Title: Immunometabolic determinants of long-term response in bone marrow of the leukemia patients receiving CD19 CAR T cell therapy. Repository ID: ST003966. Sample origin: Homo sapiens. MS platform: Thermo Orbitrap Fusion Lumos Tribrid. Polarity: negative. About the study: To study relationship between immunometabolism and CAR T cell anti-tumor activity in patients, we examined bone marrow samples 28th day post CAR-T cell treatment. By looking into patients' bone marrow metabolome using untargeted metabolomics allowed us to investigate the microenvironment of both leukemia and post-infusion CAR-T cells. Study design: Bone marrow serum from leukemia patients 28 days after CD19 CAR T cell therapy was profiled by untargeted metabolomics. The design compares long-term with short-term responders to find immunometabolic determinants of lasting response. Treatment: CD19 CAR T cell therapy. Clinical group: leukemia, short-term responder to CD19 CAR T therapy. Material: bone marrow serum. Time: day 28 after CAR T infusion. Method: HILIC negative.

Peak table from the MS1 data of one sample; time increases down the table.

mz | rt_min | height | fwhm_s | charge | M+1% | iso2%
185.118 | 0.46 | 1.2e5 | 52 | - | - | -
160.935 | 0.48 | 1.1e5 | 45 | - | - | -
134.895 | 0.49 | 7.3e5 | 50 | - | - | -
172.958 | 0.49 | 5.8e5 | 44 | - | - | -
283.080 | 0.49 | 5.8e5 | 52 | - | - | -
194.906 | 0.49 | 5.6e5 | 2 | - | - | -
236.953 | 0.49 | 1.4e5 | 2 | - | - | -
290.176 | 0.49 | 1.2e5 | 47 | - | - | -
160.911 | 0.49 | 1.1e5 | 50 | - | - | -
195.906 | 0.49 | 8.3e4 | 5 | - | - | -
115.040 | 0.50 | 2.3e5 | 54 | - | - | -
138.020 | 0.50 | 1.7e5 | 54 | - | - | -
206.155 | 0.50 | 1.2e5 | 52 | - | - | -
351.135 | 0.50 | 1.0e5 | 43 | - | - | -
369.127 | 0.50 | 9.5e4 | 44 | - | - | -
407.188 | 0.50 | 8.8e4 | 46 | - | - | -
185.082 | 0.50 | 8.1e4 | 51 | - | - | -
135.895 | 0.50 | 8.1e4 | 25 | - | - | -
299.259 | 0.50 | 1.1e5 | 53 | - | - | -
194.989 | 0.50 | 1.1e5 | 51 | - | - | -
227.165 | 0.50 | 9.8e4 | 48 | - | - | -
119.947 | 0.51 | 1.9e5 | 46 | - | - | -
313.175 | 0.51 | 9.5e4 | 50 | - | - | -
329.153 | 0.53 | 1.0e5 | 41 | - | - | -
89.027 | 0.53 | 9.8e4 | 49 | - | - | -
311.185 | 0.53 | 8.2e4 | 39 | - | - | -
166.015 | 0.54 | 1.4e5 | 54 | - | - | -
277.145 | 0.54 | 7.9e4 | 50 | - | - | -
393.172 | 0.55 | 1.1e5 | 46 | - | - | -
237.109 | 0.56 | 1.6e5 | 50 | - | - | -
257.176 | 0.56 | 7.6e4 | 49 | - | - | -
171.028 | 0.56 | 7.5e4 | 43 | - | - | -
171.078 | 0.57 | 1.6e5 | 33 | - | - | -
375.179 | 0.58 | 2.5e5 | 46 | - | - | -
288.013 | 0.58 | 1.6e5 | 48 | - | - | -
186.114 | 0.58 | 1.3e5 | 51 | - | - | -
288.003 | 0.58 | 1.3e5 | 45 | - | - | -
228.160 | 0.59 | 2.4e5 | 47 | - | - | -
271.228 | 0.59 | 1.4e5 | 49 | - | - | -
165.019 | 0.59 | 1.4e5 | 50 | - | - | -
122.976 | 0.59 | 9.1e4 | 49 | - | - | -
313.239 | 0.59 | 8.7e4 | 50 | - | - | -
289.992 | 0.60 | 3.4e5 | 56 | - | - | -
243.160 | 0.60 | 1.4e5 | 53 | - | - | -
156.001 | 0.60 | 7.5e4 | 47 | - | - | -
199.098 | 0.61 | 7.6e4 | 50 | - | - | -
229.145 | 0.64 | 1.0e5 | 49 | - | - | -
235.121 | 0.65 | 3.2e5 | 49 | - | - | -
103.004 | 0.65 | 2.4e5 | 49 | - | - | -
352.213 | 0.65 | 2.4e5 | 55 | - | - | -
113.994 | 0.65 | 1.5e5 | 6 | - | - | -
396.146 | 0.65 | 1.4e5 | 48 | - | - | -
171.066 | 0.65 | 8.2e4 | 47 | - | - | -
223.134 | 0.65 | 7.6e4 | 47 | - | - | -
132.923 | 0.65 | 7.6e4 | 46 | - | - | -
242.176 | 0.65 | 1.0e6 | 49 | - | - | -
163.076 | 0.65 | 5.5e5 | 55 | - | - | -
265.075 | 0.65 | 1.9e5 | 49 | - | - | -
114.949 | 0.65 | 1.4e5 | 54 | - | - | -
187.098 | 0.65 | 1.1e5 | 48 | - | - | -
214.145 | 0.65 | 9.7e4 | 51 | - | - | -
143.071 | 0.68 | 1.5e5 | 52 | - | - | -
112.015 | 0.69 | 3.9e5 | 48 | - | - | -
288.009 | 0.69 | 2.0e5 | 45 | - | - | -
103.040 | 0.69 | 1.9e5 | 53 | - | - | -
212.911 | 0.69 | 9.0e4 | 52 | - | - | -
116.932 | 0.69 | 2.3e5 | 49 | - | - | -
213.150 | 0.69 | 1.7e5 | 55 | - | - | -
158.945 | 0.69 | 1.6e5 | 48 | - | - | -
158.943 | 0.70 | 1.4e5 | 13 | - | - | -
311.178 | 0.70 | 8.0e4 | 45 | - | - | -
398.937 | 0.71 | 1.3e6 | 3 | - | - | -
498.931 | 0.71 | 9.8e5 | 3 | 1 | 11 | -
511.310 | 0.71 | 1.1e5 | 2 | - | - | -
448.934 | 0.71 | 9.6e4 | 2 | - | - | -
104.010 | 0.71 | 8.8e4 | 41 | - | - | -
215.129 | 0.71 | 7.6e4 | 48 | - | - | -
255.197 | 0.72 | 1.1e5 | 52 | - | - | -
319.231 | 0.72 | 9.9e4 | 50 | - | - | -
160.943 | 0.72 | 9.9e4 | 40 | - | - | -
251.096 | 0.72 | 8.0e4 | 47 | - | - | -
118.933 | 0.72 | 8.0e4 | 50 | - | - | -
253.083 | 0.73 | 5.9e5 | 3 | - | - | -
353.826 | 0.73 | 3.2e5 | 3 | - | - | -
201.906 | 0.73 | 2.0e5 | 46 | - | - | -
351.828 | 0.73 | 1.7e5 | 3 | - | - | -
355.824 | 0.73 | 1.6e5 | 3 | - | - | -
243.180 | 0.73 | 1.4e5 | 49 | - | - | -
378.154 | 0.73 | 1.1e5 | 32 | - | - | -
284.083 | 0.73 | 1.1e5 | 50 | - | - | -
143.991 | 0.74 | 1.9e5 | 46 | - | - | -
98.949 | 0.74 | 1.7e5 | 5 | - | - | -
285.888 | 0.74 | 1.7e5 | 46 | - | - | -
265.108 | 0.74 | 1.1e5 | 3 | - | - | -
285.007 | 0.75 | 6.7e5 | 4 | 1 | 13 | -
280.952 | 0.75 | 4.7e5 | 3 | - | - | -
481.300 | 0.75 | 2.0e5 | 2 | - | - | -
285.044 | 0.75 | 1.3e5 | 5 | - | - | -
174.934 | 0.75 | 1.2e5 | 43 | - | - | -
222.992 | 0.75 | 1.1e5 | 5 | - | - | -
113.024 | 0.75 | 7.7e4 | 46 | - | - | -
509.331 | 0.76 | 1.0e6 | 2 | 1 | 30 | -
489.278 | 0.76 | 7.4e5 | 3 | 1 | 31 | -
231.033 | 0.76 | 7.1e5 | 3 | - | - | -
271.028 | 0.76 | 6.3e5 | 5 | 1 | 13 | -
258.992 | 0.76 | 6.3e5 | 4 | - | - | -
123.045 | 0.76 | 5.2e5 | 5 | - | - | -
239.067 | 0.76 | 3.8e5 | 3 | - | - | -
224.935 | 0.76 | 3.4e5 | 3 | - | - | -
165.056 | 0.76 | 2.2e5 | 6 | - | - | -
339.018 | 0.76 | 2.2e5 | 4 | - | - | -
283.110 | 0.76 | 1.8e5 | 3 | - | - | -
222.974 | 0.76 | 1.5e5 | 4 | - | - | -
279.016 | 0.76 | 1.3e5 | 5 | - | - | -
193.051 | 0.76 | 1.0e5 | 6 | - | - | -
129.019 | 0.76 | 9.7e4 | 50 | - | - | -
176.951 | 0.76 | 9.3e4 | 2 | - | - | -
208.976 | 0.77 | 1.4e6 | 5 | 1 | 6 | -
211.025 | 0.77 | 3.4e5 | 3 | - | - | -
263.005 | 0.77 | 3.0e5 | 3 | - | - | -
189.056 | 0.77 | 2.5e5 | 3 | - | - | -
355.049 | 0.77 | 2.4e5 | 3 | - | - | -
361.202 | 0.77 | 2.0e5 | 2 | - | - | -
177.056 | 0.77 | 1.4e5 | 3 | - | - | -
238.018 | 0.77 | 1.2e5 | 3 | - | - | -
149.061 | 0.77 | 8.6e4 | 5 | - | - | -
137.061 | 0.78 | 9.1e5 | 3 | - | - | -
255.033 | 0.78 | 8.3e5 | 3 | 1 | 11 | -
273.044 | 0.78 | 6.5e5 | 3 | 1 | 13 | -
323.023 | 0.78 | 2.5e5 | 4 | - | - | -
234.975 | 0.78 | 2.3e5 | 6 | - | - | -
287.023 | 0.78 | 2.2e5 | 9 | - | - | -
278.997 | 0.78 | 1.6e5 | 3 | - | - | -
301.039 | 0.78 | 1.1e5 | 5 | - | - | -
290.999 | 0.78 | 1.0e5 | 4 | - | - | -
124.016 | 0.78 | 9.3e4 | 2 | - | - | -
94.995 | 0.78 | 8.5e4 | 48 | - | - | -
411.094 | 0.78 | 8.3e4 | 31 | - | - | -
95.952 | 0.78 | 8.1e4 | 5 | - | - | -
259.028 | 0.79 | 1.1e6 | 5 | 1 | 13 | -
261.007 | 0.79 | 1.0e6 | 3 | - | - | -
412.967 | 0.79 | 7.7e5 | 2 | - | - | -
278.916 | 0.79 | 6.4e5 | 2 | - | - | -
246.992 | 0.79 | 5.8e5 | 5 | - | - | -
347.186 | 0.79 | 3.9e5 | 3 | 1 | 21 | -
339.054 | 0.79 | 3.6e5 | 3 | - | - | -
135.045 | 0.79 | 3.5e5 | 5 | - | - | -
163.040 | 0.79 | 3.2e5 | 2 | - | - | -
453.996 | 0.79 | 2.8e5 | 2 | - | - | -
437.954 | 0.79 | 2.4e5 | 2 | - | - | -
410.164 | 0.79 | 2.2e5 | 3 | - | - | -
230.930 | 0.79 | 2.1e5 | 2 | - | - | -
249.023 | 0.79 | 2.1e5 | 2 | - | - | -
313.039 | 0.79 | 1.9e5 | 6 | - | - | -
406.133 | 0.79 | 1.7e5 | 2 | - | - | -
301.002 | 0.79 | 1.6e5 | 6 | - | - | -
331.192 | 0.79 | 1.3e5 | 2 | - | - | -
179.071 | 0.79 | 1.1e5 | 10 | - | - | -
244.029 | 0.79 | 9.1e4 | 4 | - | - | -
211.134 | 0.79 | 8.2e4 | 36 | - | - | -
227.038 | 0.80 | 9.3e5 | 2 | - | - | -
125.024 | 0.80 | 4.2e5 | 4 | - | - | -
309.044 | 0.80 | 4.2e5 | 3 | - | - | -
218.013 | 0.80 | 4.0e5 | 7 | - | - | -
228.981 | 0.80 | 2.6e5 | 7 | - | - | -
329.049 | 0.80 | 2.6e5 | 2 | - | - | -
221.009 | 0.80 | 2.3e5 | 2 | - | - | -
186.981 | 0.80 | 1.8e5 | 2 | - | - | -
151.071 | 0.80 | 1.2e5 | 47 | - | - | -
297.007 | 0.80 | 1.1e5 | 6 | - | - | -
206.952 | 0.80 | 1.0e5 | 2 | - | - | -
127.040 | 0.80 | 9.7e4 | 6 | - | - | -
173.118 | 0.80 | 9.1e4 | 48 | - | - | -
123.009 | 0.80 | 8.7e4 | 4 | - | - | -
320.085 | 0.81 | 1.0e6 | 2 | 1 | 17 | -
108.022 | 0.81 | 4.7e5 | 5 | - | - | -
273.964 | 0.81 | 3.7e5 | 3 | - | - | -
268.943 | 0.81 | 3.3e5 | 3 | - | - | -
215.038 | 0.81 | 2.4e5 | 3 | - | - | -
391.176 | 0.81 | 2.2e5 | 3 | - | - | -
288.912 | 0.81 | 1.9e5 | 3 | - | - | -
424.998 | 0.81 | 1.8e5 | 2 | - | - | -
378.980 | 0.81 | 1.2e5 | 2 | - | - | -
80.965 | 0.81 | 1.2e5 | 9 | - | - | -
328.904 | 0.81 | 9.2e4 | 2 | - | - | -
119.050 | 0.82 | 9.9e5 | 3 | - | - | -
133.066 | 0.82 | 5.2e5 | 2 | - | - | -
270.991 | 0.82 | 2.2e5 | 3 | - | - | -
268.029 | 0.82 | 2.2e5 | 5 | - | - | -
295.839 | 0.82 | 2.2e5 | 2 | - | - | -
248.990 | 0.82 | 2.0e5 | 3 | - | - | -
239.002 | 0.82 | 1.6e5 | 4 | - | - | -
350.071 | 0.82 | 1.4e5 | 2 | - | - | -
122.025 | 0.82 | 1.0e5 | 6 | - | - | -
188.629 | 0.82 | 8.0e4 | 2 | - | - | -
253.018 | 0.83 | 9.4e5 | 3 | - | - | -
161.024 | 0.83 | 8.4e5 | 3 | - | - | -
254.013 | 0.83 | 8.1e5 | 4 | - | - | -
223.007 | 0.83 | 7.7e5 | 2 | - | - | -
378.102 | 0.83 | 5.8e5 | 3 | - | - | -
298.130 | 0.83 | 3.9e5 | 2 | - | - | -
234.991 | 0.83 | 3.8e5 | 2 | - | - | -
191.002 | 0.83 | 2.4e5 | 2 | - | - | -
295.028 | 0.83 | 2.4e5 | 7 | - | - | -
218.979 | 0.83 | 2.3e5 | 2 | - | - | -
116.933 | 0.83 | 1.5e5 | 33 | - | - | -
256.976 | 0.83 | 1.1e5 | 6 | - | - | -
116.072 | 0.83 | 1.0e5 | 50 | - | - | -
281.012 | 0.83 | 9.8e4 | 6 | - | - | -
279.164 | 0.84 | 9.9e5 | 3 | - | - | -
205.942 | 0.84 | 3.6e5 | 2 | - | - | -
207.939 | 0.84 | 2.3e5 | 2 | - | - | -
263.023 | 0.84 | 2.2e5 | 2 | - | - | -
230.021 | 0.84 | 2.0e5 | 4 | - | - | -
266.013 | 0.84 | 1.3e5 | 2 | - | - | -
107.050 | 0.85 | 9.0e5 | 2 | - | - | -
227.002 | 0.85 | 6.0e5 | 3 | - | - | -
382.988 | 0.85 | 4.4e5 | 2 | - | - | -
230.013 | 0.85 | 2.5e5 | 5 | - | - | -
294.044 | 0.85 | 2.2e5 | 2 | - | - | -
212.002 | 0.85 | 2.0e5 | 3 | - | - | -
81.953 | 0.85 | 1.6e5 | 3 | - | - | -
192.964 | 0.85 | 1.5e5 | 2 | - | - | -
303.018 | 0.85 | 1.2e5 | 6 | - | - | -
177.888 | 0.85 | 1.2e5 | 3 | - | - | -
258.864 | 0.85 | 1.1e5 | 8 | - | - | -
341.034 | 0.85 | 8.2e4 | 6 | - | - | -
231.033 | 0.86 | 1.4e6 | 3 | - | - | -
493.336 | 0.86 | 7.8e5 | 2 | - | - | -
252.948 | 0.86 | 5.9e5 | 2 | - | - | -
272.917 | 0.86 | 3.9e5 | 3 | - | - | -
254.995 | 0.86 | 3.9e5 | 4 | - | - | -
384.967 | 0.86 | 3.1e5 | 3 | - | - | -
491.320 | 0.86 | 2.4e5 | 2 | - | - | -
180.883 | 0.86 | 2.4e5 | 3 | - | - | -
289.039 | 0.86 | 2.1e5 | 7 | - | - | -
173.991 | 0.87 | 1.3e6 | 4 | - | - | -
479.320 | 0.87 | 6.3e5 | 2 | - | - | -
377.161 | 0.87 | 5.1e5 | 2 | - | - | -
216.034 | 0.87 | 5.0e5 | 4 | - | - | -
151.040 | 0.87 | 3.6e5 | 8 | - | - | -
135.009 | 0.87 | 3.4e5 | 2 | - | - | -
361.202 | 0.88 | 8.3e5 | 2 | - | - | -
521.331 | 0.88 | 7.3e5 | 2 | 1 | 32 | -
257.969 | 0.88 | 2.8e5 | 3 | - | - | -
202.018 | 0.89 | 1.2e6 | 5 | - | - | -
157.901 | 0.89 | 1.2e6 | 3 | - | - | -
307.159 | 0.89 | 7.4e5 | 2 | - | - | -
347.186 | 0.89 | 5.8e5 | 3 | - | - | -
162.982 | 0.89 | 2.3e5 | 35 | - | - | -
124.040 | 0.89 | 1.6e5 | 3 | - | - | -
194.960 | 0.89 | 1.2e5 | 6 | - | - | -
377.197 | 0.89 | 7.8e4 | 3 | - | - | -
294.843 | 0.90 | 1.1e6 | 2 | - | - | -
333.171 | 0.90 | 3.7e5 | 2 | - | - | -
282.070 | 0.90 | 3.4e5 | 3 | - | - | -
283.067 | 0.90 | 3.3e5 | 3 | - | - | -
209.085 | 0.90 | 3.1e5 | 2 | - | - | -
178.880 | 0.90 | 2.4e5 | 6 | - | - | -
363.182 | 0.90 | 2.2e5 | 3 | - | - | -
363.218 | 0.90 | 2.2e5 | 3 | - | - | -
589.146 | 0.90 | 2.1e5 | 2 | - | - | -
178.994 | 0.90 | 1.5e5 | 54 | - | - | -
74.991 | 0.91 | 1.2e6 | 3 | - | - | -
250.145 | 0.91 | 1.2e6 | 2 | - | - | -
225.032 | 0.91 | 1.1e6 | 3 | - | - | -
489.129 | 0.91 | 8.5e5 | 2 | - | - | -
182.989 | 0.91 | 8.3e5 | 5 | - | - | -
134.895 | 0.91 | 8.3e5 | 4 | - | - | -
351.164 | 0.91 | 6.9e5 | 2 | - | - | -
443.248 | 0.91 | 6.4e5 | 2 | - | - | -
209.067 | 0.91 | 5.0e5 | 3 | - | - | -
361.166 | 0.91 | 4.3e5 | 3 | - | - | -
231.993 | 0.91 | 3.9e5 | 3 | - | - | -
263.129 | 0.91 | 2.9e5 | 3 | - | - | -
136.892 | 0.91 | 2.8e5 | 6 | - | - | -
545.138 | 0.91 | 1.9e5 | 2 | - | - | -
154.099 | 0.91 | 1.4e5 | 53 | - | - | -
225.062 | 0.92 | 9.2e5 | 3 | - | - | -
167.020 | 0.92 | 8.2e5 | 3 | - | - | -
315.137 | 0.92 | 8.1e5 | 2 | - | - | -
225.008 | 0.92 | 8.1e5 | 3 | - | - | -
447.065 | 0.92 | 7.2e5 | 2 | 1 | 46 | -
249.113 | 0.92 | 3.7e5 | 4 | - | - | -
209.031 | 0.92 | 3.4e5 | 3 | - | - | -
391.178 | 0.92 | 3.2e5 | 3 | - | - | -
485.135 | 0.92 | 2.7e5 | 2 | - | - | -
443.124 | 0.92 | 1.9e5 | 3 | - | - | -
459.119 | 0.92 | 1.3e6 | 3 | 1 | 34 | 18
75.962 | 0.92 | 1.2e6 | 2 | - | - | -
311.975 | 0.92 | 1.1e6 | 2 | - | - | -
491.284 | 0.92 | 1.0e6 | 2 | - | - | -
92.022 | 0.92 | 8.7e5 | 3 | - | - | -
269.070 | 0.92 | 6.4e5 | 2 | - | - | -
481.300 | 0.92 | 4.7e5 | 3 | - | - | -
445.369 | 0.92 | 4.7e5 | 3 | - | - | -
91.957 | 0.92 | 4.6e5 | 2 | - | - | -
415.111 | 0.92 | 3.8e5 | 2 | - | - | -
369.105 | 0.92 | 3.6e5 | 5 | - | - | -
172.958 | 0.92 | 3.6e5 | 3 | - | - | -
353.216 | 0.92 | 3.3e5 | 3 | - | - | -
315.058 | 0.92 | 2.1e5 | 3 | - | - | -
94.998 | 0.92 | 1.7e5 | 3 | - | - | -
195.051 | 0.93 | 1.3e6 | 2 | - | - | -
433.067 | 0.93 | 1.1e6 | 2 | - | - | -
385.046 | 0.93 | 3.5e5 | 2 | - | - | -
177.041 | 0.93 | 3.5e5 | 3 | - | - | -
227.997 | 0.93 | 3.3e5 | 5 | - | - | -
411.116 | 0.93 | 2.1e5 | 3 | - | - | -
383.259 | 0.93 | 2.0e5 | 2 | - | - | -
425.201 | 0.94 | 1.4e6 | 3 | - | - | -
405.374 | 0.94 | 6.0e5 | 2 | - | - | -
183.012 | 0.94 | 5.0e5 | 2 | - | - | -
447.385 | 0.94 | 4.2e5 | 7 | - | - | -
252.059 | 0.95 | 1.4e6 | 5 | 1 | 10 | -
375.327 | 0.95 | 6.4e5 | 2 | - | - | -
243.053 | 0.95 | 5.6e5 | 5 | - | - | -
96.960 | 0.95 | 5.1e5 | 8 | - | - | -
495.279 | 0.95 | 3.1e5 | 3 | - | - | -
159.943 | 0.95 | 1.8e5 | 5 | - | - | -
377.201 | 0.96 | 1.1e6 | 2 | - | - | -
343.155 | 0.96 | 1.0e6 | 3 | - | - | -
429.338 | 0.96 | 8.0e5 | 2 | - | - | -
403.307 | 0.96 | 7.0e5 | 3 | - | - | -
323.296 | 0.96 | 5.0e5 | 2 | - | - | -
381.338 | 0.97 | 1.3e6 | 4 | - | - | -
437.400 | 0.97 | 9.9e5 | 3 | - | - | -
383.317 | 0.97 | 9.5e5 | 3 | - | - | -
363.253 | 0.97 | 8.6e5 | 2 | - | - | -
367.244 | 0.98 | 1.3e6 | 2 | - | - | -
372.275 | 0.98 | 1.2e6 | 2 | - | - | -
379.322 | 0.98 | 1.0e6 | 3 | - | - | -
405.338 | 0.98 | 1.0e6 | 3 | - | - | -
377.306 | 0.98 | 9.4e5 | 2 | - | - | -
391.322 | 0.98 | 9.0e5 | 3 | - | - | -
289.999 | 0.98 | 4.9e5 | 10 | - | - | -
467.411 | 0.98 | 4.0e5 | 4 | - | - | -
525.452 | 0.99 | 1.2e6 | 2 | - | - | -
465.395 | 0.99 | 1.2e6 | 3 | - | - | -
241.217 | 0.99 | 1.1e6 | 4 | - | - | -
171.103 | 0.99 | 1.0e6 | 3 | - | - | -
355.285 | 0.99 | 1.0e6 | 3 | - | - | -
349.275 | 0.99 | 7.8e5 | 2 | - | - | -
443.338 | 0.99 | 6.5e5 | 3 | - | - | -
181.054 | 0.99 | 5.7e5 | 8 | - | - | -
195.045 | 0.99 | 3.2e5 | 7 | - | - | -
117.929 | 1.00 | 1.3e6 | 8 | - | - | -
481.426 | 1.00 | 1.3e6 | 2 | - | - | -
291.200 | 1.00 | 1.0e6 | 4 | - | - | -
224.971 | 1.00 | 4.0e5 | 4 | - | - | -
118.927 | 1.00 | 3.9e5 | 7 | - | - | -
497.385 | 1.01 | 1.4e6 | 2 | - | - | -
527.411 | 1.01 | 1.4e6 | 2 | - | - | -
199.170 | 1.01 | 1.1e6 | 2 | - | - | -
481.390 | 1.01 | 1.0e6 | 3 | - | - | -
114.934 | 1.01 | 6.9e5 | 8 | - | - | -
470.394 | 1.01 | 3.5e5 | 3 | - | - | -
329.176 | 1.02 | 1.4e6 | 2 | - | - | -
253.057 | 1.02 | 1.4e6 | 3 | - | - | -
129.056 | 1.02 | 9.9e5 | 6 | - | - | -
197.155 | 1.02 | 8.7e5 | 2 | - | - | -
255.197 | 1.02 | 8.5e5 | 2 | - | - | -
156.945 | 1.02 | 5.2e5 | 11 | - | - | -
188.994 | 1.02 | 4.1e5 | 2 | - | - | -
173.991 | 1.02 | 3.6e5 | 3 | - | - | -
159.939 | 1.03 | 1.2e6 | 8 | - | - | -
477.359 | 1.03 | 8.1e5 | 4 | - | - | -
227.165 | 1.03 | 7.0e5 | 2 | - | - | -
169.123 | 1.03 | 6.9e5 | 3 | - | - | -
195.139 | 1.03 | 6.8e5 | 2 | - | - | -
178.299 | 1.03 | 6.2e5 | 3 | - | - | -
158.061 | 1.03 | 5.3e5 | 4 | - | - | -
543.406 | 1.03 | 5.3e5 | 2 | - | - | -
379.213 | 1.03 | 3.9e5 | 3 | - | - | -
171.139 | 1.03 | 3.6e5 | 2 | - | - | -
160.938 | 1.03 | 3.4e5 | 8 | - | - | -
469.354 | 1.04 | 1.2e6 | 2 | - | - | -
415.322 | 1.04 | 1.1e6 | 2 | - | - | -
379.286 | 1.04 | 8.4e5 | 3 | - | - | -
607.458 | 1.04 | 7.8e5 | 2 | - | - | -
213.150 | 1.04 | 7.6e5 | 3 | - | - | -
401.343 | 1.04 | 7.4e5 | 2 | - | - | -
191.020 | 1.04 | 5.6e5 | 7 | - | - | -
161.987 | 1.04 | 5.3e5 | 6 | - | - | -
199.134 | 1.04 | 4.3e5 | 3 | - | - | -
505.354 | 1.05 | 1.4e6 | 2 | - | - | -
337.238 | 1.05 | 1.2e6 | 2 | - | - | -
94.030 | 1.05 | 1.2e6 | 5 | - | - | -
220.147 | 1.05 | 1.2e6 | 2 | - | - | -
241.181 | 1.05 | 1.1e6 | 4 | - | - | -
563.432 | 1.05 | 1.1e6 | 2 | - | - | -
267.196 | 1.05 | 1.1e6 | 3 | - | - | -
433.296 | 1.05 | 1.1e6 | 2 | - | - | -
239.165 | 1.05 | 1.0e6 | 2 | - | - | -
609.474 | 1.05 | 9.8e5 | 2 | - | - | -
451.307 | 1.05 | 9.7e5 | 3 | - | - | -
243.197 | 1.05 | 9.0e5 | 2 | - | - | -
325.239 | 1.05 | 8.7e5 | 2 | - | - | -
347.259 | 1.05 | 6.4e5 | 4 | - | - | -
108.045 | 1.05 | 6.3e5 | 2 | - | - | -
